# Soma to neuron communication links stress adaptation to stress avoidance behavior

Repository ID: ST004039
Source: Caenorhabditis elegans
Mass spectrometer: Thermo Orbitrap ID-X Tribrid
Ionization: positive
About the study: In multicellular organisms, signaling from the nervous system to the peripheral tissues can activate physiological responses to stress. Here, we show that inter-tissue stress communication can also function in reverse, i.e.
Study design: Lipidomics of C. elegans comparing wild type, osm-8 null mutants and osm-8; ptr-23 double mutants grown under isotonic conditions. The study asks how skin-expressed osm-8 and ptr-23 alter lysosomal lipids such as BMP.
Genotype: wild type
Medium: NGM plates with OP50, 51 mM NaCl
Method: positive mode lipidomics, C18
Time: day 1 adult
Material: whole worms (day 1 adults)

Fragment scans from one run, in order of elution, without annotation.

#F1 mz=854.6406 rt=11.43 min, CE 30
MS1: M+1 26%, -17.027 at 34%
<mz>184.073 299.895 233.233 262.733</mz>
<intensity>999 77 76 67</intensity>

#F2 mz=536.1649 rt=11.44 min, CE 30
<mz>299.060 281.050 415.039 149.047 351.859</mz>
<intensity>999 794 717 714 549</intensity>

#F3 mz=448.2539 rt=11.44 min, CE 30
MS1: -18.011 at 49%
<mz>51.274 63.947 88.111 55.868 314.389</mz>
<intensity>999 983 923 918 898</intensity>

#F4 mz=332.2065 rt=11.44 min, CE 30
<mz>101.249 79.624 54.075 196.461 320.259 51.743 55.211 113.741 78.832</mz>
<intensity>999 970 920 885 882 861 851 811 755</intensity>

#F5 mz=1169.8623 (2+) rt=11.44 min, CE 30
<mz>184.073 325.410 177.091</mz>
<intensity>999 145 143</intensity>

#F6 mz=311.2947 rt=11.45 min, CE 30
<mz>135.117 58.983 117.816 100.651</mz>
<intensity>999 771 699 629</intensity>

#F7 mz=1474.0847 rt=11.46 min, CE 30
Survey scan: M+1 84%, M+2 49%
<mz>184.073 185.076 785.581 784.583</mz>
<intensity>999 69 64 47</intensity>

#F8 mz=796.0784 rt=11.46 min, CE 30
<mz>184.073</mz>
<intensity>999</intensity>

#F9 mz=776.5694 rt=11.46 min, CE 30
<mz>184.073 603.541 146.982 423.837 301.021 86.097 254.310 242.225 91.932</mz>
<intensity>999 375 235 90 85 82 76 69 62</intensity>

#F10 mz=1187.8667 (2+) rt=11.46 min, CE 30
<mz>184.073 806.565 623.506 502.328 624.497 807.564 193.670 276.955 949.344 282.527</mz>
<intensity>999 170 163 159 107 103 95 91 89 80</intensity>

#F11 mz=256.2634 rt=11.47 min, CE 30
<mz>256.263 174.155 87.860 75.231</mz>
<intensity>999 232 215 193</intensity>

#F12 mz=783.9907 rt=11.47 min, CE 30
<mz>184.073</mz>
<intensity>999</intensity>

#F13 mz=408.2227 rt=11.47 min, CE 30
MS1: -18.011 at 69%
<mz>240.344 92.009 182.775</mz>
<intensity>999 979 877</intensity>

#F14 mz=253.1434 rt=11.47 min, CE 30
<mz>50.014 105.309 64.452 98.645 63.467</mz>
<intensity>999 950 937 911 889</intensity>

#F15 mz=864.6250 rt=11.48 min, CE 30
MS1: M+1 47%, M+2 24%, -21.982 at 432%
<mz>637.518 353.305 170.058 184.073 95.086 185.078</mz>
<intensity>999 323 316 304 89 79</intensity>

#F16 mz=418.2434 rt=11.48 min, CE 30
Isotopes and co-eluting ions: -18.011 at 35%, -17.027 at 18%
<mz>274.502 102.128 96.890 189.969 153.695 159.696</mz>
<intensity>999 906 826 797 782 736</intensity>

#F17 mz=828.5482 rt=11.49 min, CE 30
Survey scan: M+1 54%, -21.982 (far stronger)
<mz>184.074 828.554 212.882 675.721 310.937 350.069</mz>
<intensity>999 634 242 235 223 211</intensity>

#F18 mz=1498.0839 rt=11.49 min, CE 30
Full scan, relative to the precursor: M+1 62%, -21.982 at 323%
<mz>184.073 638.517 700.396 597.488 863.232 186.913</mz>
<intensity>999 59 59 59 59 57</intensity>

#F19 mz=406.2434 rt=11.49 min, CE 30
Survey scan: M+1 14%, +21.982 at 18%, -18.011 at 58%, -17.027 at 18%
<mz>244.278 86.054 273.360 58.420 82.241 175.284</mz>
<intensity>999 950 947 928 801 777</intensity>

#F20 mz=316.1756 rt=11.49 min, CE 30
<mz>193.786 64.012 193.120 132.504 194.320 167.577</mz>
<intensity>999 910 869 864 823 800</intensity>

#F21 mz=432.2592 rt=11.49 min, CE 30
<mz>62.072 167.447 177.455 210.218 154.365 77.610</mz>
<intensity>999 963 932 890 820 803</intensity>

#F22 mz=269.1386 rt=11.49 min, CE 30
<mz>82.475 138.103 76.029 172.446 54.779 62.459</mz>
<intensity>999 849 793 732 730 702</intensity>

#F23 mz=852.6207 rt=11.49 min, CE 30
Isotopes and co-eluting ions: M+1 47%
<mz>339.290 625.525 184.074 474.523 190.206 157.029</mz>
<intensity>999 778 566 512 477 471</intensity>

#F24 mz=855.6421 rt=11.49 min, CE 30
<mz>184.073 673.525 533.132 199.030 498.423</mz>
<intensity>999 228 148 145 139</intensity>

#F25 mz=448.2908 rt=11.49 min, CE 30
<mz>88.112 259.136 355.750 140.845</mz>
<intensity>999 899 882 777</intensity>

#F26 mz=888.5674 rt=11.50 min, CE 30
<mz>623.497 806.566 601.518 509.521 146.981 876.224 747.498 246.114</mz>
<intensity>999 895 705 558 525 487 432 409</intensity>

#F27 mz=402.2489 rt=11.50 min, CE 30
<mz>60.332 104.704 53.828 67.103 52.464</mz>
<intensity>999 912 875 866 768</intensity>

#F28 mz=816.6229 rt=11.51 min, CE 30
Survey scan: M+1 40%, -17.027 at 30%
<mz>184.073 758.572</mz>
<intensity>999 61</intensity>

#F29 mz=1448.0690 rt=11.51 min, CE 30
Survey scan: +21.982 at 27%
<mz>184.073 758.566</mz>
<intensity>999 124</intensity>

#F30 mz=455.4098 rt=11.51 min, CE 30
<mz>157.666 59.300 81.965 112.213 57.911 58.105 367.383 131.445</mz>
<intensity>999 901 899 874 856 756 751 738</intensity>

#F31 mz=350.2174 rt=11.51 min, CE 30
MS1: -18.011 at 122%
<mz>122.073 152.732 275.397</mz>
<intensity>999 977 975</intensity>

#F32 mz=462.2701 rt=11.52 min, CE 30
<mz>97.960 195.980 204.099 87.963 123.955</mz>
<intensity>999 789 789 784 676</intensity>

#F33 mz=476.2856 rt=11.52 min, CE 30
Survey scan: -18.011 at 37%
<mz>201.717 71.171 284.567 53.227 120.194 144.330 64.515</mz>
<intensity>999 912 863 857 855 841 829</intensity>

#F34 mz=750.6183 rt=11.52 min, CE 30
<mz>184.073 185.077 186.078 164.009 609.487 120.966 84.971 201.142 707.450 235.872</mz>
<intensity>999 343 242 159 126 61 49 49 48 43</intensity>

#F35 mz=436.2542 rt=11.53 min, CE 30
<mz>149.023 212.857 391.581 59.458 83.251 119.787</mz>
<intensity>999 871 819 795 782 706</intensity>

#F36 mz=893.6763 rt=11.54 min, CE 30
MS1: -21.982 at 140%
<mz>881.385 102.171 138.266 157.921 441.320 94.745</mz>
<intensity>999 927 906 898 898 864</intensity>

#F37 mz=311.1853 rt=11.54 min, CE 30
<mz>61.637 122.119 207.571 224.495 71.163 87.728</mz>
<intensity>999 971 926 907 891 849</intensity>

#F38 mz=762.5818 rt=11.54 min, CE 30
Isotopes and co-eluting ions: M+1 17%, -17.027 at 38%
<mz>184.073 185.077 186.078 187.082 86.097</mz>
<intensity>999 408 394 72 44</intensity>

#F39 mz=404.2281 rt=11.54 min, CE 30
<mz>53.727 111.080 355.057 80.584</mz>
<intensity>999 871 811 766</intensity>

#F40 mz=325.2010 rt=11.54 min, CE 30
<mz>195.670 57.255 136.156 54.331 89.509 108.685 78.428</mz>
<intensity>999 921 917 812 812 808 796</intensity>

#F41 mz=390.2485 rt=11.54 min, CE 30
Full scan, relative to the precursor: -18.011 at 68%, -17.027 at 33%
<mz>149.023 372.158 142.694 77.397 62.147 73.992</mz>
<intensity>999 161 157 150 146 135</intensity>

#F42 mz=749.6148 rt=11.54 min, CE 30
<mz>184.073 185.077 186.078</mz>
<intensity>999 296 204</intensity>

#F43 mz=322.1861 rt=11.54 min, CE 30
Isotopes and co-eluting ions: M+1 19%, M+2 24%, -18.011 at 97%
<mz>118.908 63.739 114.578 50.685 71.367 92.310 58.969</mz>
<intensity>999 998 947 943 896 892 856</intensity>

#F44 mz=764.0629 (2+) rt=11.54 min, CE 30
<mz>184.073 186.078 768.550 729.026</mz>
<intensity>999 209 127 75</intensity>

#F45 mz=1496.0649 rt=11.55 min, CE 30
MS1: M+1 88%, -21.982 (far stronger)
<mz>184.073 780.553 597.485 721.476 709.478 575.505 585.492 206.184 692.211 185.078 315.893</mz>
<intensity>999 716 397 337 222 202 137 132 126 124 110</intensity>

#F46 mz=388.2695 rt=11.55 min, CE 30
<mz>88.112 59.010 96.843 62.379 282.070 86.657 54.392</mz>
<intensity>999 690 652 581 570 544 537</intensity>

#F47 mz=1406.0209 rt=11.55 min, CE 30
<mz>549.485 582.879</mz>
<intensity>999 779</intensity>

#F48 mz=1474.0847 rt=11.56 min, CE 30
<mz>184.073 185.076 758.571 759.574</mz>
<intensity>999 72 59 51</intensity>

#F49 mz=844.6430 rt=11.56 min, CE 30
<mz>184.074 146.982 662.523 786.522 640.537 516.844 443.411 422.653 282.282 184.963 156.132</mz>
<intensity>999 956 935 386 318 259 239 234 233 232 210</intensity>

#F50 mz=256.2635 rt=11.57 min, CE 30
<mz>256.263 108.499 146.463 57.554 192.674 228.712 86.078 52.513</mz>
<intensity>999 188 170 170 148 136 133 130</intensity>

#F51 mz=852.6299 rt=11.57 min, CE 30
<mz>386.177 632.740 136.138 115.827</mz>
<intensity>999 872 834 741</intensity>
